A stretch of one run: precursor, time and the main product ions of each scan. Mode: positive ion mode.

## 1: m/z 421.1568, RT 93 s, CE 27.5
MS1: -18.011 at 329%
m/z 91.950 0.26 | 135.818 0.07 | 286.992 0.09 | 421.163 1.00.

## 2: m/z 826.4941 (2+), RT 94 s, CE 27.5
m/z 115.111 0.05 | 119.291 0.05 | 122.838 0.06 | 131.071 0.09 | 133.086 1.00 | 155.070 0.11 | 170.501 0.07 | 177.113 0.20 | 183.959 0.07 | 222.179 0.07 | 241.582 0.09 | 300.957 0.09 | 307.262 0.10 | 366.451 0.09 | 413.247 0.08 | 818.005 0.10 | 1419.715 0.11.

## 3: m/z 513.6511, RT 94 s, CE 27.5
m/z 62.900 0.06 | 91.952 0.20 | 104.107 0.79 | 105.111 0.22 | 184.074 1.00 | 185.078 0.34 | 222.779 0.06 | 269.067 0.06.

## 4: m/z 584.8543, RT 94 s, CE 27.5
m/z 57.034 0.58 | 71.050 0.28 | 85.065 0.27 | 91.953 1.00 | 93.010 0.45 | 221.194 0.29 | 299.140 0.38 | 568.237 0.38.

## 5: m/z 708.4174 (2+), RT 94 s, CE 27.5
m/z 99.044 0.07 | 111.045 0.10 | 130.088 0.09 | 131.071 0.11 | 133.086 1.00 | 137.060 0.09 | 155.071 0.06 | 177.113 0.28 | 180.821 0.08 | 189.480 0.07 | 191.356 0.07 | 307.262 0.08 | 547.225 0.07 | 880.637 0.09 | 909.862 0.08 | 1191.067 0.09.

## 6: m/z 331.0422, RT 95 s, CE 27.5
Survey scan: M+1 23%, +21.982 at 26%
m/z 56.965 0.11 | 91.953 0.19 | 199.077 0.15 | 217.087 0.12 | 225.055 0.66 | 243.066 0.89 | 261.077 0.23 | 266.084 0.14 | 269.046 0.50 | 287.056 1.00 | 305.067 0.67 | 310.071 0.25 | 328.082 0.11.

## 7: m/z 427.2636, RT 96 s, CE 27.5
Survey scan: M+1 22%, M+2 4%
m/z 427.147 0.01 | 427.268 1.00.

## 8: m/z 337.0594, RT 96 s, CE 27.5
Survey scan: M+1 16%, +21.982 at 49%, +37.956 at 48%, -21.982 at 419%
m/z 54.080 0.01 | 55.043 0.01 | 57.049 0.01 | 91.950 0.02 | 104.973 0.01 | 132.004 0.04 | 138.053 0.06 | 160.034 0.01 | 175.046 0.02 | 178.010 0.02 | 203.077 0.10 | 204.025 0.23 | 217.057 0.04 | 221.089 0.05 | 228.835 0.01 | 233.051 0.03 | 247.067 0.07 | 279.057 0.12 | 302.930 0.01 | 337.063 1.00.

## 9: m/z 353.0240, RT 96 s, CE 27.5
m/z 219.998 0.49 | 223.132 0.46 | 225.110 0.61 | 263.042 0.40 | 265.048 0.65 | 309.038 1.00.

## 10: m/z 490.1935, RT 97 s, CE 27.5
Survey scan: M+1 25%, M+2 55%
m/z 57.034 0.45 | 68.013 0.42 | 91.952 1.00 | 93.010 0.40 | 141.041 0.39.

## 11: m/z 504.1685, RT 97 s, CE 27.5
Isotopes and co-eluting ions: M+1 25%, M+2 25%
m/z 125.016 0.08 | 146.060 0.78 | 175.087 0.05 | 179.063 0.06 | 203.118 0.08 | 207.059 0.04 | 219.115 0.03 | 238.100 0.06 | 267.080 1.00 | 298.123 0.07 | 504.173 0.11.

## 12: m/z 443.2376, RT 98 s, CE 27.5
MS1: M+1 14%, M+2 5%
m/z 215.917 0.05 | 324.670 0.06 | 443.241 1.00.

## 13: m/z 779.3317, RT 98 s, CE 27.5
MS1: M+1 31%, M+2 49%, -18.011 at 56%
m/z 74.898 0.11 | 75.091 0.10 | 89.060 0.34 | 91.953 0.20 | 176.067 0.13 | 779.338 1.00.

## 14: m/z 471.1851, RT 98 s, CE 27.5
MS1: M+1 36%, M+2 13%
m/z 70.066 0.03 | 91.953 0.03 | 120.081 0.08 | 146.061 0.08 | 161.072 0.07 | 203.119 0.04 | 219.175 0.71 | 235.091 1.00 | 237.108 0.02 | 252.093 0.03 | 253.101 0.15 | 265.133 0.02.

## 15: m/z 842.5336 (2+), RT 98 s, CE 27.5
m/z 133.086 1.00 | 177.078 0.15 | 177.112 0.34 | 178.045 0.15 | 323.259 0.53 | 335.386 0.17 | 356.827 0.16.

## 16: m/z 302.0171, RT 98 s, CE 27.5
m/z 91.949 0.03 | 91.955 0.02 | 112.100 0.13 | 130.065 0.02 | 158.061 0.08 | 217.027 0.03 | 227.119 1.00 | 246.160 0.03 | 261.147 0.03 | 270.124 0.89 | 270.154 0.03.

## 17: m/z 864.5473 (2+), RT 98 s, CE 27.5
m/z 123.851 0.14 | 126.197 0.14 | 131.070 0.15 | 133.086 1.00 | 137.061 0.17 | 163.278 0.19 | 177.112 0.25 | 185.865 0.20 | 203.508 0.19 | 213.520 0.19 | 294.249 0.23 | 323.258 0.31 | 326.279 0.25 | 482.568 0.28 | 622.021 0.33.

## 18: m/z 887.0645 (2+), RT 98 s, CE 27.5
m/z 123.782 0.22 | 127.516 0.19 | 131.578 0.19 | 133.086 1.00 | 140.533 0.24 | 150.380 0.22 | 177.113 0.33 | 217.402 0.31 | 232.141 0.28 | 313.061 0.30 | 318.047 0.29 | 323.260 0.36 | 411.454 0.34 | 524.317 0.40 | 719.069 0.36 | 1009.197 0.43.

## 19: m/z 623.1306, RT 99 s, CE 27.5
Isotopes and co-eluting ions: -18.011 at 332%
m/z 50.939 0.16 | 91.950 0.26 | 140.955 0.23 | 151.939 0.24 | 212.886 0.22 | 287.056 0.30 | 331.045 1.00 | 350.290 0.24 | 506.485 0.28 | 554.477 0.23 | 623.134 0.77.

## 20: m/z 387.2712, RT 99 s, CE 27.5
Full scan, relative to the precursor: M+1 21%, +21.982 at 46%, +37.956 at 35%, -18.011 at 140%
m/z 85.029 1.00 | 91.949 0.65 | 91.954 0.51 | 186.105 0.43 | 203.130 0.57 | 338.357 0.49.

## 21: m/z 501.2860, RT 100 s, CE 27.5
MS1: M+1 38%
m/z 51.941 0.02 | 91.952 0.05 | 110.072 0.03 | 122.072 0.10 | 123.080 0.04 | 124.088 0.04 | 139.098 0.07 | 144.048 0.03 | 167.094 0.05 | 219.175 0.64 | 219.197 0.03 | 223.007 0.03 | 251.068 0.03 | 265.112 0.17 | 283.123 0.49 | 323.260 0.02 | 381.026 0.04 | 501.292 1.00.

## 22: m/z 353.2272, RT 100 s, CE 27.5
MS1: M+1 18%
m/z 91.953 0.01 | 309.037 0.01 | 353.231 1.00.

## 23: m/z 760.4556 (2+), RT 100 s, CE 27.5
m/z 133.086 1.00 | 177.113 0.28 | 239.150 0.10 | 359.884 0.09 | 415.827 0.11 | 627.883 0.09 | 1098.151 0.09.

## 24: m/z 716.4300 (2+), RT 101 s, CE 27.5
m/z 110.887 0.11 | 112.116 0.13 | 113.976 0.11 | 133.086 1.00 | 137.796 0.11 | 160.153 0.12 | 177.112 0.29 | 199.404 0.12 | 458.823 0.14 | 576.805 0.13 | 848.945 0.14 | 956.916 0.17 | 1194.265 0.14 | 1419.435 0.17.

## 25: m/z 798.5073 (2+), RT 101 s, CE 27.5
m/z 121.101 0.19 | 131.352 0.26 | 133.086 1.00 | 144.981 0.23 | 171.114 0.24 | 174.779 0.30 | 190.050 0.36 | 287.151 0.33 | 323.259 0.64 | 372.352 0.33 | 763.578 0.46.

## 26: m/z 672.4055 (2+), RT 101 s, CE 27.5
m/z 95.525 0.10 | 133.086 0.30 | 135.023 0.12 | 136.220 0.12 | 142.766 0.11 | 161.389 0.11 | 177.113 0.11 | 234.242 0.12 | 243.811 0.12 | 315.080 0.35 | 337.063 1.00 | 381.026 0.45 | 560.821 0.13 | 755.914 0.13 | 778.344 0.14.

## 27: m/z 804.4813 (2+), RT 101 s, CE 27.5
m/z 119.673 0.10 | 124.371 0.10 | 128.946 0.13 | 133.086 1.00 | 133.094 0.15 | 146.157 0.13 | 154.757 0.12 | 177.112 0.18 | 178.876 0.15 | 250.239 0.16 | 580.847 0.22 | 826.469 0.22 | 1271.133 0.24 | 1287.354 0.24.

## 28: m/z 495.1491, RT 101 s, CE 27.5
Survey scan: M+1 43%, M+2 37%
m/z 91.953 0.18 | 284.277 0.13 | 422.023 0.13 | 495.152 1.00.

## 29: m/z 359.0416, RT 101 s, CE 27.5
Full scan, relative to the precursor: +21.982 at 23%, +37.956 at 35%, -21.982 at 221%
m/z 63.056 0.03 | 91.950 0.04 | 173.949 0.05 | 199.992 0.15 | 204.025 0.08 | 240.233 0.07 | 255.033 0.06 | 257.049 0.07 | 269.049 0.39 | 287.060 0.16 | 301.038 0.09 | 315.054 0.07 | 359.045 1.00.

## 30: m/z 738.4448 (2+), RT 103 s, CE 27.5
m/z 133.086 1.00 | 155.072 0.12 | 177.113 0.21 | 199.098 0.08 | 446.823 0.09 | 473.817 0.08 | 536.695 0.09 | 616.156 0.08.

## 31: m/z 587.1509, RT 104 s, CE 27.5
m/z 91.952 0.18 | 287.012 0.05 | 329.383 0.06 | 450.716 0.06 | 551.181 0.06 | 587.157 1.00.

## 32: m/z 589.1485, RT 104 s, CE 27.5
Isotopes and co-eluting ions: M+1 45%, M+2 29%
m/z 53.007 0.06 | 89.060 0.09 | 91.948 0.10 | 91.954 0.16 | 112.129 0.08 | 589.156 1.00.

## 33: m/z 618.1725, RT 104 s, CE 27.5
m/z 65.073 0.43 | 89.060 0.74 | 91.951 1.00 | 93.011 0.81 | 111.967 0.51 | 122.088 0.50 | 133.086 0.74 | 174.960 0.59 | 202.190 0.54 | 412.212 0.59 | 423.702 0.64 | 571.467 0.65.

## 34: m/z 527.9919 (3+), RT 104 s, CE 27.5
m/z 113.690 0.40 | 121.054 0.40 | 227.981 0.63 | 236.838 0.62 | 311.768 0.80 | 409.303 0.91 | 705.053 0.88 | 960.910 0.89 | 1088.408 0.84 | 1556.324 1.00.

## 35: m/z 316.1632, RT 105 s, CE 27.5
m/z 53.936 0.03 | 91.951 0.07 | 158.061 0.08 | 159.128 0.03 | 182.044 0.05 | 241.134 0.89 | 284.140 0.93 | 316.166 1.00.

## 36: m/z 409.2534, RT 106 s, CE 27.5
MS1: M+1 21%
m/z 91.953 0.02 | 409.257 1.00.

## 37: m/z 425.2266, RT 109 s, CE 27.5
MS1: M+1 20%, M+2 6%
m/z 73.765 0.20 | 74.457 0.20 | 90.171 0.18 | 91.356 0.19 | 91.951 0.72 | 174.490 0.22 | 257.464 0.23 | 425.233 1.00.

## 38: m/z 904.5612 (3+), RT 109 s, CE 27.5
m/z 204.581 0.54 | 273.415 0.59 | 673.479 0.98 | 1031.259 1.00 | 1185.805 0.91.

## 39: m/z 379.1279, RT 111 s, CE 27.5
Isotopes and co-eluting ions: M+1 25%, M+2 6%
m/z 58.063 0.49 | 60.937 0.59 | 84.032 0.54 | 91.953 0.62 | 102.937 0.70 | 170.177 0.71 | 302.856 0.73 | 338.070 1.00.

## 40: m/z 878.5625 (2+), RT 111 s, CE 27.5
m/z 121.974 0.16 | 133.086 0.83 | 170.656 0.22 | 177.112 0.25 | 202.786 0.21 | 305.280 0.25 | 307.264 1.00 | 409.626 0.29 | 839.365 0.30.

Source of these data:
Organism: Mus musculus
MS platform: Thermo Q Exactive Orbitrap
Material: blood plasma
Medium: linoleic acid-enriched diet
Treatment: dimethyl fumarate
This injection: sample source: Plasma; chromatography: Reversed phase; Thermo Acclaim C30 (150 x 2.1mm,3um); diet: LA
Study: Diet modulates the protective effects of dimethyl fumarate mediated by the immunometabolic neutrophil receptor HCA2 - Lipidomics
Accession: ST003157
